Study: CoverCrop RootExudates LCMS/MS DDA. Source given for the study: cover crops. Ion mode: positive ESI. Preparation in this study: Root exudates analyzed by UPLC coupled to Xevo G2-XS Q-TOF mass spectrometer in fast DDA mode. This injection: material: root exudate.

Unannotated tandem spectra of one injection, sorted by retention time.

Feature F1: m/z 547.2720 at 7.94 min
95.0973=0.08
121.1068=0.06
150.0271=0.09
203.0913=0.09
207.0722=0.10
225.1367=0.18
289.1593=0.06
311.1662=0.09
317.1400=0.10
323.1484=0.13
353.1105=0.07
355.0790=0.10
355.1000=0.07
356.1955=0.08
363.7098=0.07
383.1164=0.07
409.1936=0.09
445.6918=0.11
484.2243=0.07
502.2453=0.08
502.7471=0.06
504.4357=0.14
507.0212=0.07
524.8496=0.13
528.2078=0.08
529.2960=0.09
530.3267=0.07
547.2664=1.00

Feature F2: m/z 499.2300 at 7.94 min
167.9970=0.37
185.0940=0.35
198.8745=0.57
239.1289=0.44
251.0947=0.54
262.1829=0.43
275.1746=0.58
282.1445=0.57
287.2081=0.32
295.1925=0.35
297.1514=0.47
305.1042=0.48
325.2226=0.52
355.1587=0.32
371.1281=0.35
377.2672=0.45
377.3109=0.32
380.8986=0.34
415.2399=0.38
418.1653=0.44
438.3773=0.36
456.3979=0.42
457.8209=0.54
459.2123=0.46
459.2396=0.40
463.1916=0.49
482.2370=0.43
490.2394=1.00

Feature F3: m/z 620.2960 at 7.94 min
89.0619=0.25
103.0499=0.43
111.0455=0.28
117.0943=0.33
171.1054=0.42
201.1137=0.47
287.1353=0.30
383.2179=0.42
397.1707=0.43
397.2207=0.35
401.2256=0.38
412.1967=0.26
413.1243=0.30
413.2173=0.32
426.2056=0.48
427.2376=0.27
481.2009=0.30
502.9697=0.30
521.2715=0.34
549.3141=1.00
567.3220=0.54
576.2250=0.31
585.9490=0.41
592.3710=0.32
602.3052=0.36
602.3818=0.44
603.2823=0.27
603.3781=0.36

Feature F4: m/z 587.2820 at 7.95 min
149.0218=0.38
152.1066=0.11
191.1147=0.11
205.1327=0.13
207.0677=1.00
253.0535=0.11
277.0667=0.14
321.1473=0.18
355.0841=0.20
356.0820=0.21
364.2641=0.11
385.6983=0.13
386.2859=0.30
389.1842=0.11
391.1646=0.13
397.7387=0.13
413.1107=0.11
414.1242=0.32
428.2534=0.13
455.0899=0.12
487.1851=0.12
488.0778=0.11
516.8318=0.13
526.2983=0.14
553.2481=0.12
558.2881=0.17
558.7782=0.15
577.8221=0.13

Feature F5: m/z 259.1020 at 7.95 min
91.0528=0.23
105.0332=0.14
105.0712=0.32
105.0810=0.08
127.0539=0.07
128.0616=0.16
128.0706=0.06
129.0678=0.28
139.0775=0.07
142.0764=0.23
143.0873=1.00
144.0898=0.11
157.0647=0.06
157.0961=0.45
157.1026=0.58
157.1148=0.20
158.1033=0.13
161.0953=0.15
171.0821=0.10
172.0858=0.09
172.1002=0.12
185.1331=0.12
195.1131=0.10
204.0798=0.08
213.1196=0.07
213.1314=0.09
245.0876=0.06
245.1138=0.08

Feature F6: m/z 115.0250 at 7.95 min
63.0224=0.21
73.0068=0.06
75.0227=0.06
86.0198=0.21
89.0393=1.00
89.9029=0.07
99.0185=0.08

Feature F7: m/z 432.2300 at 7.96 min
107.0839=0.51
132.0818=0.75
134.0723=0.40
189.0655=0.45
205.0590=0.29
208.0955=0.28
217.1198=0.29
235.0694=0.42
264.1291=0.29
265.1413=0.91
271.1446=0.44
277.0787=0.30
280.0923=0.29
285.0812=0.28
287.0315=0.35
309.1430=0.30
322.0556=0.81
330.2104=0.28
350.2810=0.31
351.1478=1.00
351.1627=0.31
371.2216=0.37
372.2703=0.41
385.1678=0.50
391.2690=0.57
425.0992=0.45
426.3191=0.57
432.2295=0.50

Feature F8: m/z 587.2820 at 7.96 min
165.1384=0.40
197.1192=0.44
207.0623=1.00
207.0722=0.81
210.0983=0.39
215.0943=0.53
233.1562=0.34
279.1400=0.68
304.1124=0.39
355.0752=0.54
359.0472=0.48
361.0322=0.41
413.1088=0.43
425.2505=0.41
453.2600=0.45
457.2191=0.37
464.7731=0.34
465.2536=0.33
515.3146=0.85
524.2961=0.50
541.1915=0.33
547.1884=0.38
552.1963=0.35
558.7908=0.38
559.2838=0.35
559.3084=0.71
565.8165=0.40
578.2838=0.68

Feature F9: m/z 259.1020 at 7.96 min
91.0564=0.32
105.0357=0.20
105.0663=0.29
105.0746=0.14
107.0459=0.12
123.0453=0.09
128.0605=0.26
128.0683=0.10
129.0665=0.20
129.0743=0.17
136.9288=0.08
142.0725=0.09
142.0813=0.24
143.0832=0.55
143.0907=0.42
153.0709=0.11
155.0850=0.08
157.0916=0.16
157.1039=1.00
161.0593=0.09
166.0773=0.10
171.0901=0.08
180.1052=0.19
186.1417=0.09
188.1653=0.11
204.0856=0.09
213.1286=0.26
242.1578=0.13

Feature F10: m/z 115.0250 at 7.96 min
61.0094=0.08
63.0236=0.13
65.0391=0.10
70.0648=0.09
75.0111=0.07
89.0399=1.00
90.0406=0.08
91.0165=0.07

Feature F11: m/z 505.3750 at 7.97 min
149.0225=0.38
165.0932=0.36
195.9783=0.51
205.0863=0.49
206.1213=0.35
207.0591=0.29
239.0941=0.31
249.1546=0.34
253.0674=0.37
261.1361=0.29
265.0989=0.28
265.1432=1.00
271.0877=0.39
274.1508=0.29
291.1488=0.31
298.1987=0.62
320.0891=0.36
365.1552=0.32
377.2474=0.33
385.6966=0.68
391.0913=0.38
419.7173=0.37
427.3250=0.42
437.8996=0.40
444.2339=0.29
445.2135=0.44
470.2931=0.55
488.2955=0.58

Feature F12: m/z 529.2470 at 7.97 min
95.0530=0.78
149.0243=0.62
189.0540=0.49
207.0623=0.63
223.1469=0.92
241.1680=0.56
247.1359=0.60
263.1245=0.65
266.1079=0.59
267.1488=0.71
270.1004=0.56
273.1524=0.81
281.1395=0.49
284.0293=0.63
335.2491=0.68
341.2094=0.63
374.7032=1.00
377.1506=0.56
396.1761=0.60
403.2747=0.81
414.1312=0.95
419.2266=0.52
470.7631=0.54
471.1655=0.89
471.2410=0.81
487.1682=0.70
489.2855=0.84
500.2887=0.78

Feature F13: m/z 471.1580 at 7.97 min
149.0284=0.05
207.0662=0.05
207.0773=0.05
209.1173=0.06
227.0300=0.05
234.1285=0.06
271.1009=0.04
307.1526=0.15
307.1674=0.06
323.1483=0.07
351.1431=1.00
369.1571=0.04

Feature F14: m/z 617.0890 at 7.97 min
134.0719=0.29
147.0174=0.20
149.0212=0.47
157.0495=0.19
181.0914=0.37
186.9993=0.20
191.7740=0.33
207.0649=0.25
229.0545=0.25
245.0489=1.00
246.0529=0.23
247.0919=0.23
259.1439=0.33
301.0760=0.29
317.2301=0.44
331.1956=0.21
411.0366=0.26
425.2862=0.23
469.1785=0.36
469.2792=0.21
535.2553=0.23
535.2975=0.34
560.1683=0.19
566.2609=0.20
593.7877=0.19
598.2871=0.24
599.3495=0.38
608.3181=0.21

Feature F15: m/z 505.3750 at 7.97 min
107.0838=0.47
143.0786=0.32
149.0637=0.39
162.9997=0.32
166.1275=0.34
195.0464=0.34
207.0631=0.39
228.0733=0.37
241.1038=0.37
251.1368=0.37
252.0740=0.86
265.1429=0.49
279.3068=0.34
284.1316=0.46
291.1494=0.40
305.1842=0.33
324.1092=0.71
385.1755=0.39
399.2213=0.69
405.3282=0.60
407.1421=0.42
418.3055=0.45
421.0117=0.35
424.7374=0.49
425.1767=0.33
430.3398=0.92
447.2333=1.00
480.2240=0.33

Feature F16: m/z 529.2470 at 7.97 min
149.0251=0.40
177.0594=0.41
179.1256=0.53
185.1402=0.73
229.0231=1.00
229.0445=0.51
234.1894=0.44
247.0638=0.40
247.0944=0.62
265.1212=0.42
266.1260=0.54
293.0998=0.42
305.1113=0.46
326.2881=0.63
329.2447=0.91
356.0861=0.59
360.1916=0.44
361.0885=0.45
371.1595=0.44
381.1759=0.53
407.2213=0.40
410.1605=0.63
429.1418=0.47
448.2812=0.50
453.1671=0.51
456.1577=0.42
483.2082=0.58
483.2388=0.59

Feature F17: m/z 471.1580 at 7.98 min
129.0215=0.06
164.0843=0.05
173.1421=0.06
207.0662=0.05
306.2063=0.09
307.1513=0.22
308.1544=0.07
330.2065=0.09
351.1442=1.00
352.1311=0.06
352.1430=0.05
352.1606=0.05
427.1779=0.12
453.3008=0.04

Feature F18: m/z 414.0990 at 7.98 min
119.0866=0.39
149.0220=0.45
149.0297=0.25
150.0276=0.27
189.0568=0.26
190.0589=0.21
190.0708=0.04
207.0668=0.12
208.0694=0.08
297.0421=0.33
298.0435=1.00
299.0416=0.08
299.0572=0.05
355.0836=0.08
356.0824=0.30
356.0980=0.09
357.0941=0.07

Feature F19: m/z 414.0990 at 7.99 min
119.0864=0.98
149.0260=0.52
150.0266=0.30
189.0562=0.23
190.0636=0.23
207.0642=0.07
207.0736=0.05
208.0656=0.09
297.0408=0.32
298.0439=1.00
299.0439=0.10
356.0875=0.34

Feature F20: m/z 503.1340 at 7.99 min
149.0228=0.76
150.0243=0.22
150.0345=0.24
168.1101=0.21
189.0556=0.33
214.0809=1.00
214.0930=0.51
233.2087=0.22
265.1072=0.28
270.1569=0.22
275.1695=0.31
288.0887=0.54
289.1469=0.25
303.2123=0.22
318.2336=0.33
347.1875=0.22
362.0939=0.41
362.1096=0.33
391.1295=0.22
391.2004=0.22
411.0393=0.23
413.2994=0.29
414.1669=0.41
416.2339=0.37
420.1340=0.26
427.1516=0.26
457.2897=0.30
485.3034=0.30

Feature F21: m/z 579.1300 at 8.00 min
149.0228=0.51
207.0645=1.00
208.0671=0.09
355.0801=0.07
413.1239=0.13

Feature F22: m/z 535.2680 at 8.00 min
127.0784=0.68
156.0382=0.41
157.0521=0.44
191.0802=0.41
207.0645=0.56
210.1478=0.43
222.1171=0.36
229.1253=0.51
230.0600=0.85
247.1455=0.62
251.1241=0.36
279.0802=0.58
283.1801=0.41
296.1400=1.00
303.0685=0.37
318.1027=0.41
336.2614=0.83
341.1656=0.69
341.2298=0.37
342.2148=0.41
356.1617=0.41
378.2642=0.38
384.0609=0.46
395.0415=0.37
421.1685=0.44
437.1535=0.52
443.2393=0.44
485.8255=0.46

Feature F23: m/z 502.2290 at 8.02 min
58.0665=0.30
111.0849=0.23
119.0907=0.42
123.0854=0.27
149.0276=0.96
165.0959=0.27
168.0990=0.34
189.1747=0.26
218.1049=0.25
223.2181=0.46
230.0881=0.24
235.1359=0.34
244.1556=0.23
260.1800=0.29
288.0883=1.00
294.1020=0.28
311.1626=0.23
322.3118=0.26
325.9244=0.30
355.0844=0.30
361.1239=0.27
362.1034=0.25
393.2662=0.34
397.1097=0.30
429.3287=0.23
443.2564=0.27
457.2846=0.47
461.1849=0.28

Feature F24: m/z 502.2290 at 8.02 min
98.1021=0.61
105.0354=0.51
149.0247=0.63
191.1762=0.54
207.0737=0.56
243.1314=0.85
247.0319=0.54
251.0966=0.97
253.1660=1.00
257.1027=0.61
265.1046=0.69
267.1286=0.46
313.1691=0.48
366.1769=0.54
375.1744=0.61
378.0316=0.49
379.1269=0.65
391.1308=0.49
403.2155=0.93
411.0435=0.89
413.1702=0.66
414.2388=0.58
434.0611=0.48
435.1046=0.52
453.2447=0.69
455.2013=0.52
456.2484=0.66
485.2529=0.52

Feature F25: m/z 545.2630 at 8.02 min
153.0969=0.23
171.0063=0.19
179.1432=0.18
199.0545=0.18
205.1126=0.28
212.0958=0.15
227.0893=0.15
261.1124=0.15
302.0459=0.17
322.2070=0.18
331.1311=0.20
337.1483=0.22
344.1562=0.27
351.1627=0.16
371.1265=0.17
407.2157=0.18
410.0250=0.17
416.3392=0.27
421.2527=0.16
421.9651=0.17
430.2025=0.18
439.0540=0.30
471.9697=0.20
507.2906=0.44
509.3157=0.20
516.2859=0.25
527.3215=0.26
545.2613=1.00

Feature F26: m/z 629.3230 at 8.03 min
87.0459=0.49
110.1032=0.30
177.1363=0.29
198.1254=0.32
257.1611=0.86
265.1156=0.35
310.1394=0.32
345.1706=0.50
358.1326=0.87
373.9262=0.31
379.1099=0.29
382.1930=0.28
393.2164=0.52
416.1394=0.30
450.2068=0.44
459.3306=0.48
477.7468=1.00
511.2784=0.53
525.1558=0.40
538.2447=0.31
542.2048=0.36
563.3736=0.36
571.1868=0.43
580.8226=0.29
596.2836=0.31
598.3845=0.38
600.3165=0.61
612.3691=0.32

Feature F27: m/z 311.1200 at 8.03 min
93.0755=0.05
105.0684=0.13
107.0817=0.07
107.0904=0.12
111.0771=0.05
119.0842=0.07
119.0924=0.08
121.0976=0.16
121.1033=0.10
121.1107=0.06
131.0865=0.07
135.0799=0.25
135.1167=0.04
147.1181=0.04
149.0967=0.27
149.1293=0.10
149.1382=0.06
159.1061=0.07
159.1184=0.30
160.1178=0.05
163.1085=0.09
177.1291=1.00
178.1311=0.08
178.1436=0.06
187.1131=0.12
188.9997=0.07
205.1232=0.75
206.1157=0.04

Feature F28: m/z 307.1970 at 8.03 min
97.0166=0.58
105.0774=0.30
115.0528=0.30
119.0878=0.49
120.0977=0.33
129.0739=0.31
135.0844=0.30
148.0413=0.67
149.0594=0.35
151.1109=0.30
160.0965=0.50
161.0326=0.35
174.0963=0.29
175.0671=0.38
178.1356=0.38
180.1402=0.93
185.0784=0.41
202.1578=0.45
220.1597=0.72
221.1150=0.48
248.2018=0.34
249.0816=0.29
249.1353=0.33
249.1807=1.00
250.0872=0.33
250.1823=0.56
267.1846=0.49
278.2013=0.30

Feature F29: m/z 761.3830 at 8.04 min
193.1223=0.03
225.1652=0.09
235.1233=0.03
280.1734=0.04
372.2125=0.08
373.1703=0.03
389.2557=0.03
392.1947=0.03
395.2905=0.03
411.2047=0.07
421.1467=0.02
422.2494=0.02
439.1724=0.02
447.2635=0.03
494.2446=0.04
497.2239=0.03
535.2303=0.04
547.3234=0.03
592.3109=0.03
598.5968=0.03
640.1621=0.03
717.1073=0.04
718.3710=0.02
722.1072=0.03
745.1796=0.03
745.4234=0.05
756.8663=0.05
761.3885=1.00

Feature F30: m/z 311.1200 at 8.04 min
93.0756=0.06
107.0839=0.10
107.0907=0.12
111.0826=0.07
119.0847=0.09
121.1014=0.15
131.0835=0.10
133.0990=0.10
134.1069=0.09
135.0807=0.17
135.1178=0.06
136.0924=0.06
145.1015=0.12
149.0986=0.30
149.1346=0.28
159.1156=0.21
163.1131=0.16
177.1276=1.00
178.1329=0.09
178.1440=0.06
187.1151=0.23
205.1224=0.53
206.1203=0.05
206.1289=0.14
223.1390=0.09
234.1224=0.05
237.1309=0.06
282.2243=0.05

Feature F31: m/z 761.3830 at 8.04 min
89.0621=0.06
115.0736=0.05
207.0618=0.07
265.1096=0.06
311.1914=0.06
328.8377=0.05
373.2116=0.05
386.0847=0.06
411.2077=0.11
475.9486=0.07
499.1514=0.07
523.1699=0.07
530.3223=0.05
562.7780=0.12
569.3552=0.08
585.1743=0.05
607.7715=0.05
617.7053=0.08
620.4124=0.08
630.3127=0.06
630.4022=0.07
663.3225=0.08
691.5182=0.05
692.3304=0.05
743.2626=0.09
752.8236=0.07
756.3423=0.05
761.3863=1.00

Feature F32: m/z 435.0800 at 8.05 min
77.0430=0.11
113.0663=0.13
114.0993=0.14
128.0700=0.10
141.0161=0.15
143.0523=0.19
150.0277=0.12
150.0591=0.15
162.0676=0.11
206.1066=0.10
207.0687=0.10
214.0852=0.13
223.0867=0.93
223.0976=0.80
224.0957=0.21
229.0441=0.21
232.1472=0.13
247.0995=0.44
287.0913=1.00
293.1432=0.16
307.2531=0.17
329.1827=0.13
349.1218=0.16
357.0287=0.13
390.1859=0.17
395.2037=0.13
395.2197=0.30
417.2582=0.22

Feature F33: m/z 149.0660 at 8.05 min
77.0375=0.14
77.0426=0.45
79.0514=0.14
79.0560=0.13
80.0482=0.06
91.0573=1.00
91.0640=0.26
92.0643=0.10
93.0707=0.05
95.0876=0.06
103.0583=0.40
104.0540=0.05
105.0669=0.06
106.0743=0.07
107.0879=0.10
109.0677=0.05
115.0504=0.22
115.0608=0.15
116.0561=0.12
116.0666=0.91
119.0831=0.06
121.0993=0.11
122.0711=0.06
128.0595=0.06
133.0726=0.12
134.0188=0.06

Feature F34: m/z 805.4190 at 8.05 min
131.0715=0.04
133.0829=0.07
166.0929=0.04
185.1493=0.09
210.0513=0.05
231.1004=0.04
231.1446=0.06
410.1662=0.07
411.1868=0.07
411.2027=0.06
417.1871=0.15
471.1678=0.05
552.0920=0.05
562.2045=0.04
575.2589=0.08
575.3828=0.04
614.3128=0.05
615.7776=0.04
620.1037=0.05
620.3080=0.09
626.5195=0.05
691.0338=0.08
713.3456=0.04
732.4833=0.12
787.7785=0.07
788.2378=0.05
796.4109=0.05
805.4175=1.00

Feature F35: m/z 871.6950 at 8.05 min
318.0889=0.04
325.2013=0.03
373.1802=0.04
391.2601=0.03
411.1971=0.13
435.7085=0.03
446.2801=0.03
483.2266=0.03
517.2219=0.03
547.5748=0.03
561.1778=0.03
618.9343=0.05
632.0095=0.03
670.2120=0.03
701.7472=0.03
715.2173=0.03
717.3494=0.04
725.4131=0.04
769.4310=0.03
793.3684=0.06
797.3971=0.04
808.1411=0.03
813.8801=0.03
824.2924=0.06
841.2471=0.03
843.9545=0.03
856.9400=0.03
871.6991=1.00

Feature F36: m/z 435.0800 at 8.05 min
95.0893=0.22
106.0794=0.15
138.1307=0.17
141.0151=0.25
151.1108=0.19
161.0674=0.19
167.1047=0.14
190.0626=0.14
197.1114=0.19
223.0839=0.81
223.0930=1.00
247.0982=0.26
265.0025=0.20
267.1649=0.17
270.2406=0.20
273.0762=0.14
287.0850=0.63
331.2328=0.23
335.8306=0.17
336.2141=0.28
390.2465=0.20
393.2198=0.28
394.1491=0.16
394.2145=0.24
395.2227=0.15
417.1392=0.14
417.2229=0.14
417.2686=0.25

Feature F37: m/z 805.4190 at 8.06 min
139.0389=0.03
208.0702=0.06
379.1312=0.05
387.1328=0.06
399.2062=0.09
431.1756=0.05
469.1097=0.03
491.1279=0.03
562.8033=0.03
571.0991=0.03
573.3394=0.03
598.0652=0.03
611.3636=0.07
640.1641=0.03
649.7841=0.03
651.3661=0.11
657.2501=0.03
693.7175=0.03
698.1910=0.05
724.3093=0.03
730.2903=0.03
747.3050=0.03
759.0394=0.03
764.9835=0.04
765.7031=0.03
769.4338=0.03
787.3942=0.10
805.4195=1.00

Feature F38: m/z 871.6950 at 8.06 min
177.1201=0.03
210.0109=0.03
214.0767=0.02
280.0086=0.02
306.1598=0.02
411.1930=0.05
413.1233=0.02
428.6507=0.03
430.1114=0.02
440.1115=0.03
460.2531=0.03
465.2525=0.04
532.2797=0.02
586.2678=0.02
595.3657=0.03
727.4356=0.02
773.3217=0.03
786.9986=0.02
787.8526=0.04
791.4556=0.04
806.2670=0.03
812.1185=0.02
822.0515=0.03
852.4094=0.02
854.3602=0.02
854.4062=0.04
856.4453=0.02
871.7004=1.00

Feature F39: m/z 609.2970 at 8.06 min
99.0432=0.24
149.0233=0.37
193.1225=0.34
200.1057=0.36
207.1034=0.33
212.1317=0.28
293.1397=0.36
309.1980=0.27
315.0042=0.28
380.6675=0.24
407.1216=0.30
413.1327=0.39
443.2835=0.30
446.2285=0.23
450.2333=0.24
480.4972=0.25
489.2461=0.42
493.1702=0.46
497.2643=0.23
510.2173=0.40
511.2216=0.37
515.2651=0.48
538.8065=0.34
546.8027=1.00
546.9901=0.24
559.2930=0.28
561.3011=0.25
598.6799=0.24

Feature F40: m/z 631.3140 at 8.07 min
99.0828=0.45
117.0968=0.61
163.1128=0.66
166.0877=0.85
183.0467=0.35
222.1192=0.69
232.0989=0.34
261.1563=0.53
265.1043=0.84
311.1671=0.74
331.1057=0.43
349.1057=0.36
375.1807=1.00
389.2422=0.35
390.2534=0.58
407.1492=0.41
418.2394=0.50
420.1411=0.43
426.2477=0.35
427.2204=0.36
509.9878=0.61
523.1118=0.85
531.2418=0.57
550.4462=0.46
556.2759=0.57
589.2675=0.53
613.3058=0.53
623.3278=0.45

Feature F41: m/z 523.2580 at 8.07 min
140.1495=0.11
210.1508=0.08
212.0798=0.18
218.1263=0.14
281.1230=0.18
291.1430=0.11
293.1449=0.11
305.1227=0.08
309.1330=0.11
351.1440=0.15
375.1664=0.25
377.1796=0.07
388.1852=0.08
392.1402=0.08
400.3308=0.18
405.2245=0.11
413.1608=0.10
421.2225=0.12
437.2482=0.11
463.2180=0.18
463.2892=0.23
464.2694=0.11
476.2664=0.10
493.2801=0.09
496.3182=0.10
506.2648=0.14
506.3422=0.08
523.2646=1.00

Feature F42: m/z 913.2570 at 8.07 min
121.0256=0.02
125.1022=0.03
265.1134=0.04
335.3187=0.02
362.3743=0.02
365.1924=0.02
439.2062=0.02
452.3348=0.03
458.2182=0.03
465.1578=0.03
473.3022=0.02
503.3163=0.02
605.3903=0.03
635.8632=0.02
642.1350=0.02
652.3931=0.04
672.3574=0.02
681.1667=0.04
703.0261=0.06
740.4111=0.02
772.9603=0.02
778.6881=0.02
795.8639=0.02
814.2156=0.02
859.2200=0.02
878.4011=0.02
892.9579=0.06
913.2527=1.00

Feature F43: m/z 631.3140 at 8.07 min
142.0733=0.13
149.0182=0.26
206.1238=0.13
253.0536=0.12
265.1090=1.00
266.1137=0.22
268.2595=0.12
280.1301=0.14
284.0102=0.13
292.2477=0.16
297.1242=0.22
304.9874=0.13
343.7409=0.22
388.2182=0.29
392.1462=0.19
393.1980=0.13
395.9127=0.13
407.1894=0.18
457.2057=0.26
473.3096=0.17
483.2805=0.28
548.9688=0.13
585.2676=0.25
585.3577=0.17
586.3319=0.14
592.2766=0.13
604.6996=0.16
613.3571=0.13

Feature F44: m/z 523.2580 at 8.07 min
121.0682=0.27
156.1021=0.21
175.1135=0.18
194.0852=0.22
265.1559=0.44
268.2634=0.22
300.1213=0.22
319.1912=0.18
321.2458=0.21
325.1307=0.26
341.2782=0.24
347.1387=0.24
353.1205=0.24
360.2503=0.25
361.2291=0.22
368.9810=0.22
384.1409=0.21
387.2122=0.22
441.2050=0.27
442.7440=0.24
477.2803=0.40
479.3247=0.30
479.3838=0.24
482.2678=0.28
483.1207=0.24
483.1834=0.37
485.3129=0.23
523.2549=1.00

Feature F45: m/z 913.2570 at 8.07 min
112.1211=0.05
265.1038=0.02
401.6558=0.03
451.3148=0.03
464.6933=0.03
473.2845=0.02
510.2660=0.02
522.7733=0.03
529.2224=0.03
534.3405=0.02
565.1702=0.03
614.2150=0.02
671.8838=0.03
717.2090=0.02
723.1603=0.02
744.9271=0.02
748.3032=0.02
783.1155=0.02
783.4058=0.02
833.3209=0.03
835.3937=0.03
842.3414=0.03
865.4465=0.03
868.3486=0.02
889.6841=0.02
895.3670=0.04
906.7681=0.03
913.2505=1.00

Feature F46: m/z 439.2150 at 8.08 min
81.0696=0.05
95.0915=0.04
105.0443=0.05
123.1214=0.05
134.0625=0.06
211.2028=0.04
235.1292=0.05
268.2639=1.00
269.2684=0.13
331.1368=0.08
337.2375=0.05
399.2068=0.13
413.1450=0.18

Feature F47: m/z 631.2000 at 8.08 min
73.0667=0.14
149.0238=0.42
171.1139=0.19
179.0398=0.33
182.1593=0.21
207.0626=0.81
207.0753=0.13
216.1350=0.20
221.0925=0.17
253.0378=0.36
265.1045=1.00
267.1291=0.29
269.2816=0.16
381.1970=0.24
399.2626=0.13
405.2114=0.16
415.3583=0.15
438.2823=0.14
471.3083=0.20
486.7945=0.15
494.2087=0.13
498.7744=0.18
545.1999=0.15
547.2438=0.19
551.3069=0.23
558.1866=0.21
563.3756=0.19
591.2632=0.23

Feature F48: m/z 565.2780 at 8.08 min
121.0282=0.16
149.0326=0.12
185.0966=0.20
197.0589=0.20
207.1097=0.13
268.2609=0.14
280.1290=0.27
280.1877=0.12
281.1344=0.16
284.0958=0.16
292.1671=0.16
297.1084=0.13
301.1282=0.12
301.1669=0.14
311.1847=0.15
334.2343=0.12
376.1891=0.23
379.7068=0.19
393.2214=0.12
421.2625=0.21
454.2022=0.13
456.2862=0.14
484.1000=0.30
489.2689=0.17
500.7579=0.14
547.2194=0.12
557.2888=0.19
565.2762=1.00

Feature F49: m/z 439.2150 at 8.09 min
145.1007=0.08
195.0405=0.05
211.2112=0.04
237.1040=0.04
238.0880=0.07
268.2650=1.00
269.2698=0.05
270.2361=0.06
271.0828=0.04
307.1828=0.05
308.6823=0.05
326.2940=0.07
327.1451=0.06
399.1457=0.09
399.1982=0.17
413.1493=0.18
439.2126=0.24

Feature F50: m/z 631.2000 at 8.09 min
149.0196=0.49
149.0318=0.53
167.0831=0.48
187.1044=0.38
189.0477=0.34
207.0655=0.60
223.0994=0.41
265.1036=0.90
268.2592=0.32
269.0982=1.00
323.1112=0.32
385.8370=0.66
432.2104=0.94
442.7882=0.55
444.1344=0.34
453.2269=0.37
457.3181=0.54
470.3030=0.53
488.2954=0.40
492.6892=0.41
534.3679=0.41
540.2455=0.37
542.3131=0.33
560.4708=0.51
571.3397=0.51
614.3041=0.47
615.1665=0.37
623.3506=0.57

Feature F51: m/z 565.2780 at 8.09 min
112.1251=0.46
151.1238=0.26
172.0105=0.25
177.0816=0.39
200.0964=0.25
207.0689=0.34
213.0248=0.24
219.1348=0.41
225.0789=0.47
252.1148=0.26
263.1287=0.25
294.2276=0.36
323.1720=0.25
367.2527=0.52
383.7105=0.40
438.0211=0.30
447.2551=0.49
457.2302=0.29
476.2742=0.43
489.2659=1.00
489.3134=0.24
493.2764=0.70
519.2839=0.31
520.0946=0.27
520.2133=0.24
521.2585=0.26
529.2488=0.26
545.2969=0.33
